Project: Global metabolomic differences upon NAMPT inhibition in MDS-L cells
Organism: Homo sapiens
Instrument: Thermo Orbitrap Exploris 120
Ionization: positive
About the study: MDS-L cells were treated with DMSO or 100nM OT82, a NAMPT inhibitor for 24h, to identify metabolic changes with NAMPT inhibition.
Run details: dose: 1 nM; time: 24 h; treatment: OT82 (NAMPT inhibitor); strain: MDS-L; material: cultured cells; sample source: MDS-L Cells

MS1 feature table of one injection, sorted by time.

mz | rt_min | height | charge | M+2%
194.938 | 0.91 | 5.2e4 | - | -
186.009 | 0.91 | 4.4e4 | - | -
243.006 | 0.91 | 2.9e4 | - | -
168.983 | 0.91 | 6.8e4 | - | -
260.972 | 0.91 | 5.5e4 | - | -
237.955 | 0.91 | 4.2e4 | - | -
281.946 | 0.91 | 3.2e4 | - | -
133.515 | 0.92 | 9.5e4 | - | -
173.980 | 0.92 | 8.1e4 | - | -
214.004 | 0.92 | 7.6e4 | - | -
162.993 | 0.92 | 4.7e4 | - | -
224.128 | 0.92 | 4.3e4 | - | -
229.975 | 0.92 | 4.0e4 | - | -
145.097 | 0.92 | 3.4e4 | - | -
271.001 | 0.92 | 3.0e4 | - | -
165.055 | 0.92 | 1.2e5 | - | -
448.291 | 0.92 | 1.2e5 | 1 | -
117.982 | 0.92 | 1.1e5 | - | -
136.076 | 0.92 | 4.6e4 | - | -
90.507 | 0.93 | 3.2e5 | - | -
232.961 | 0.93 | 5.1e4 | - | -
344.059 | 0.93 | 4.4e4 | - | -
190.071 | 0.93 | 4.4e4 | - | -
173.985 | 0.93 | 4.2e4 | - | -
179.991 | 0.93 | 3.6e4 | - | -
198.087 | 0.93 | 3.4e4 | - | -
194.930 | 0.93 | 3.1e4 | - | -
136.062 | 0.94 | 8.6e4 | - | -
170.488 | 0.94 | 3.4e4 | - | -
170.982 | 0.94 | 1.0e5 | - | -
177.958 | 0.94 | 7.1e4 | - | -
260.391 | 0.94 | 5.9e4 | - | -
235.960 | 0.94 | 4.8e4 | - | -
112.520 | 0.94 | 3.9e4 | - | -
194.933 | 0.94 | 3.0e4 | - | -
190.988 | 0.94 | 2.0e5 | - | -
183.084 | 0.94 | 5.7e4 | - | -
119.001 | 0.94 | 4.4e4 | - | -
143.070 | 0.94 | 3.2e4 | - | -
171.959 | 0.94 | 3.0e4 | - | -
